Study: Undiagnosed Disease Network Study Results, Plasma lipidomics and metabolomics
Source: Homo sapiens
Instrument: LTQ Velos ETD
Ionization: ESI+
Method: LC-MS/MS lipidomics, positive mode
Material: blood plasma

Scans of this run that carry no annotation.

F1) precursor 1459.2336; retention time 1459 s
m/z	564.100	633.527	837.849	1027.213	1078.687	1086.116	1160.159	1161.100	1175.273	1188.203	1234.145	1235.188	1247.270	1249.145	1263.280	1323.048	1323.864	1336.057	1337.074	1337.750	1352.784	1353.389	1354.291	1372.163	1394.066	1409.877	1411.064	1411.693	1423.398	1424.910	1425.668	1427.165	1443.031	1449.164	1459.237
INTENSITY	5	13	6	10	7	17	20	9	8	10	29	5	15	22	13	100	4	32	65	20	64	9	15	9	14	8	81	7	18	63	33	38	11	9	6

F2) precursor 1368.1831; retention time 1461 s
m/z	1248.023	1335.977	1351.911
INTENSITY	12	100	12

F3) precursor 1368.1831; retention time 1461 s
m/z	1247.098	1335.056	1351.050
INTENSITY	15	100	13

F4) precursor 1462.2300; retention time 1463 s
m/z	801.790	955.304	1000.970	1149.157	1161.072	1162.145	1163.127	1175.032	1177.206	1237.149	1249.128	1250.338	1251.211	1263.078	1265.165	1323.500	1324.846	1325.616	1336.050	1337.260	1338.174	1339.136	1341.314	1354.638	1355.306	1412.261	1413.269	1413.979	1415.093	1426.948	1427.557	1428.510	1429.335	1443.984	1445.368	1446.044
INTENSITY	6	6	8	17	11	7	15	7	9	21	6	10	37	8	12	11	100	25	6	9	30	74	7	5	26	35	73	6	6	52	23	7	38	5	26	10

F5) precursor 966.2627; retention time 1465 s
m/z	147.066	149.045	167.056	207.033	209.011	221.085	225.043	239.095	267.000	281.051	283.030	285.010	295.104	299.062	324.986	326.966	341.018	344.977	355.071	359.029	400.986	415.037	418.995	429.089	475.004
INTENSITY	17	73	11	13	5	78	55	27	12	100	4	36	5	79	6	10	85	17	87	79	16	48	5	23	7

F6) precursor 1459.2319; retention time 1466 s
m/z	1234.096	1247.055	1248.086	1262.225	1321.033	1322.060	1334.943	1336.019	1350.935	1352.120	1409.545	1410.233	1422.885	1424.114	1426.196	1441.720	1442.612
INTENSITY	20	7	22	4	6	45	8	100	6	26	10	53	5	44	14	7	4

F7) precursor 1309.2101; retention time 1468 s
m/z	1188.369	1189.146	1277.069	1293.074
INTENSITY	4	15	100	15

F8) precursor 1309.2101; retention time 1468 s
m/z	1187.267	1188.143	1276.065	1291.550	1292.214
INTENSITY	5	18	100	6	11

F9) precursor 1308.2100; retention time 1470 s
m/z	1113.160	1187.111	1275.208	1290.672	1291.318
INTENSITY	4	23	100	8	17

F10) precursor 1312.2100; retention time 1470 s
m/z	1190.707	1191.309	1277.890	1279.113	1294.487	1295.212
INTENSITY	10	14	7	100	6	20

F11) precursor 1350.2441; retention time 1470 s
m/z	429.086	453.331	503.143	585.491	701.220	729.490	852.912	937.685	945.130	955.945	977.698	1016.920	1062.887	1063.827	1085.023	1101.299	1104.777	1115.948	1124.158	1159.120	1175.196	1203.996	1209.834	1263.087	1265.957	1266.828	1290.731	1291.904	1302.956	1308.956	1315.192	1319.937	1323.830	1331.369	1332.752	1333.808
INTENSITY	10	11	18	29	9	22	9	29	10	11	10	15	29	12	15	10	17	10	12	30	14	22	10	100	13	9	31	11	19	17	15	19	15	13	15	31

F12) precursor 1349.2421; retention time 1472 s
m/z	281.222	429.262	468.425	755.436	759.562	814.031	817.772	837.755	839.774	841.856	852.925	877.864	929.026	993.925	1010.968	1026.197	1054.212	1169.429	1174.520	1180.115	1187.803	1189.511	1218.346	1234.626	1255.938	1262.140	1265.107	1265.924	1278.285	1283.196	1290.069	1296.874	1299.292	1302.969	1313.930	1332.911
INTENSITY	17	33	18	21	18	20	23	15	30	22	29	44	47	16	16	16	15	21	19	17	29	44	16	15	30	100	46	17	26	34	57	19	39	38	30	38

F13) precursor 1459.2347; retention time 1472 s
m/z	752.619	760.269	879.302	893.711	1042.206	1072.266	1134.809	1147.271	1161.901	1188.344	1236.263	1249.128	1250.018	1250.626	1264.219	1267.354	1323.445	1324.275	1325.355	1334.869	1337.529	1338.265	1339.955	1354.416	1382.996	1406.042	1410.110	1410.948	1412.302	1412.980	1414.786	1425.601	1426.388	1427.766	1428.440	1443.053
INTENSITY	9	6	8	6	5	12	6	7	10	6	32	17	25	21	8	6	52	99	6	12	20	56	8	8	6	16	6	5	80	6	14	16	100	41	9	21

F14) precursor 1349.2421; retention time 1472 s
m/z	621.695	799.973	839.967	840.802	851.686	874.775	919.802	958.286	980.521	1007.906	1053.551	1076.721	1113.252	1123.531	1145.221	1172.994	1185.891	1187.117	1190.726	1261.033	1261.757	1264.002	1275.218	1285.726	1288.762	1290.098	1299.907	1301.047	1303.112	1305.554	1312.477	1314.256	1317.237	1324.902	1331.054	1332.000
INTENSITY	24	22	26	33	21	21	21	63	31	21	27	42	21	21	34	77	33	83	39	100	29	29	48	23	64	60	26	23	36	25	28	53	26	32	54	35

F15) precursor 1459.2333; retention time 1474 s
m/z	685.887	699.098	723.393	767.354	851.781	909.310	952.067	1012.923	1026.957	1070.840	1086.840	1121.557	1129.824	1147.274	1159.133	1160.898	1188.921	1234.143	1235.096	1249.201	1250.140	1261.572	1322.281	1323.134	1330.099	1337.088	1353.099	1371.641	1391.451	1393.725	1400.275	1411.046	1424.885	1427.011	1432.562	1442.761
INTENSITY	8	8	12	7	9	11	10	22	28	7	15	7	16	28	7	22	8	21	100	83	11	9	51	30	10	95	51	7	24	11	14	71	72	11	24	20

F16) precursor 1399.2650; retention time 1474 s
m/z	1101.111	1115.188	1175.092	1188.185	1189.094	1262.395	1263.173	1275.257	1276.452	1277.198	1292.166	1293.149	1351.107	1365.162	1367.179	1383.233
INTENSITY	7	5	10	7	30	6	19	8	32	100	12	50	31	11	6	5

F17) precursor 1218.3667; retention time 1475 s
m/z	267.104	281.080	282.099	298.985	325.081	325.765	327.691	341.060	342.130	355.083	356.162	371.068	372.108	429.102	430.009	445.137	446.187	503.134	504.141	519.096	520.174	730.931	887.920	1056.878	1058.009	1130.461	1131.076	1134.875	1147.481	1159.702	1161.282	1177.825	1183.604	1190.495	1201.292	1202.127
INTENSITY	22	48	12	14	42	16	14	77	30	90	43	70	76	94	31	100	72	30	18	22	27	19	14	30	12	13	57	12	15	30	14	21	18	13	38	22

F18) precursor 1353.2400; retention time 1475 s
m/z	281.044	324.926	341.058	355.179	358.942	371.146	372.102	429.003	429.895	445.068	446.172	503.072	685.252	705.736	713.703	839.779	852.426	937.357	1029.906	1064.815	1132.166	1144.865	1151.073	1174.917	1190.987	1226.024	1246.822	1263.523	1265.056	1289.515	1294.929	1303.762	1308.907	1313.630	1334.951	1336.581
INTENSITY	13	17	13	36	21	25	15	32	30	25	19	16	10	19	13	9	18	10	9	12	10	11	11	17	13	11	9	15	100	19	15	11	13	14	20	14

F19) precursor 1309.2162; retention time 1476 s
m/z	1101.085	1115.293	1188.114	1189.155	1275.521	1277.140	1292.667	1293.277
INTENSITY	7	8	12	51	4	100	13	47

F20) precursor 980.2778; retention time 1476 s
m/z	122.124	147.066	149.045	167.056	207.032	209.011	221.085	225.043	239.096	252.728	266.999	281.051	285.010	295.104	299.062	324.993	326.968	341.018	344.977	355.071	359.029	400.986	415.038	429.089	475.002	493.230	762.337	784.217	803.771
INTENSITY	4	20	83	16	11	5	100	65	33	5	13	98	32	6	89	4	10	91	21	100	82	11	48	24	9	4	4	4	5

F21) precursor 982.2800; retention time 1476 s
m/z	147.066	149.045	167.055	207.033	221.085	222.085	223.081	225.043	226.044	227.041	239.095	266.999	281.051	282.051	283.049	285.010	299.062	300.062	301.059	326.964	341.018	342.019	343.016	344.977	355.070	356.071	357.069	359.029	360.029	361.027	400.983	415.037	416.038	417.035	429.087	431.085
INTENSITY	17	98	17	17	100	19	15	57	12	11	34	9	86	30	22	30	67	25	23	10	72	30	29	13	70	32	33	62	28	24	11	32	16	20	18	12

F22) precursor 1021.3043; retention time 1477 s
m/z	566.321	576.915	587.453	590.541	647.639	663.765	677.434	715.691	719.794	763.577	791.404	806.701	821.059	839.893	845.661	851.810	852.764	871.804	891.580	918.999	932.804	936.731	960.688	961.705	962.925	963.886	967.353	970.435	976.984	977.974	981.251	985.037	985.852	1002.821	1003.853	1004.792
INTENSITY	9	13	10	13	15	63	9	9	23	12	9	9	10	24	10	35	11	9	23	13	12	33	21	56	19	16	14	16	11	11	10	16	19	50	100	16

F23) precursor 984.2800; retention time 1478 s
m/z	147.066	149.045	150.044	151.042	167.055	221.084	222.085	223.081	225.043	226.043	227.040	239.094	281.051	282.052	283.049	285.009	299.062	300.063	301.060	341.018	342.018	343.016	346.974	355.070	356.071	357.068	358.068	359.030	360.029	361.026	362.026	415.037	416.039	417.036	418.032	431.084
INTENSITY	19	100	15	23	17	81	27	35	51	15	20	36	69	35	48	22	55	32	51	44	39	56	18	50	33	54	19	38	29	53	14	17	23	27	16	13

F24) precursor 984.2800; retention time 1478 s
m/z	251.004	266.986	268.004	268.942	281.079	282.045	283.026	284.094	285.029	298.970	300.070	301.013	326.979	341.021	342.011	343.010	344.058	355.040	356.067	357.041	358.125	359.023	361.073	417.058	429.039	430.088	431.085	432.086	433.047	503.075	504.132	505.104	506.092	507.096	966.024	967.296
INTENSITY	6	13	5	10	54	36	47	17	10	13	10	12	5	19	18	27	8	34	32	51	12	12	8	8	60	66	100	57	29	35	47	93	60	41	6	32

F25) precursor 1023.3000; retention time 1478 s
m/z	429.225	430.076	575.611	676.367	854.017	855.576	876.357	921.777	922.818	955.554	962.811	968.031	979.760	981.257	989.056	992.642	1006.032	1011.652	1012.799	1017.056
INTENSITY	35	16	22	15	8	12	60	21	8	35	26	61	31	26	9	11	100	14	10	15

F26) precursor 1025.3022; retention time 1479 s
m/z	264.262	414.313	435.176	503.437	505.543	603.941	651.418	669.069	690.621	768.650	797.972	798.654	803.094	809.734	811.562	843.973	845.877	848.979	887.572	904.498	909.413	910.310	911.884	937.064	938.091	964.015	979.967	992.733	994.800	995.901	996.658	998.831	1006.874	1007.897	1010.798	1019.638
INTENSITY	12	27	13	16	17	19	17	20	13	15	17	16	22	20	24	27	12	27	14	25	13	18	11	100	39	20	14	25	24	14	24	17	36	44	15	14

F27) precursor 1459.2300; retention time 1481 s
m/z	1234.282	1247.301	1248.179	1261.295	1262.317	1321.242	1322.206	1334.998	1336.136	1350.847	1352.035	1409.304	1410.245	1423.195	1424.251	1426.251	1442.375
INTENSITY	8	4	13	6	23	5	17	12	100	5	26	5	24	7	55	10	9

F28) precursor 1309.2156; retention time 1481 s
m/z	1100.080	1114.116	1187.097	1188.083	1202.131	1220.990	1276.025	1291.359	1292.173
INTENSITY	7	6	6	45	6	7	100	12	52

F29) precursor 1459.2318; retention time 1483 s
m/z	649.359	821.830	870.436	878.718	906.795	1026.879	1088.491	1101.220	1102.079	1111.137	1144.924	1175.875	1235.809	1250.157	1324.087	1324.958	1333.569	1337.207	1338.136	1353.696	1354.302	1355.053	1363.921	1391.042	1396.222	1401.151	1411.137	1412.238	1424.354	1425.527	1426.207	1427.952	1429.820	1438.187	1443.060	1444.207
INTENSITY	5	7	15	8	8	6	8	6	9	10	7	6	5	64	48	7	9	24	100	6	27	10	5	7	5	16	9	48	8	29	90	35	5	9	8	21

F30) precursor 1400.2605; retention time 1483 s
m/z	1102.161	1176.181	1189.343	1190.333	1263.232	1264.178	1276.124	1277.392	1278.237	1292.325	1294.147	1351.669	1352.299	1365.642	1366.352	1367.547	1368.360	1383.558	1384.419
INTENSITY	5	8	6	14	6	25	9	32	100	5	38	8	29	8	22	6	8	7	7
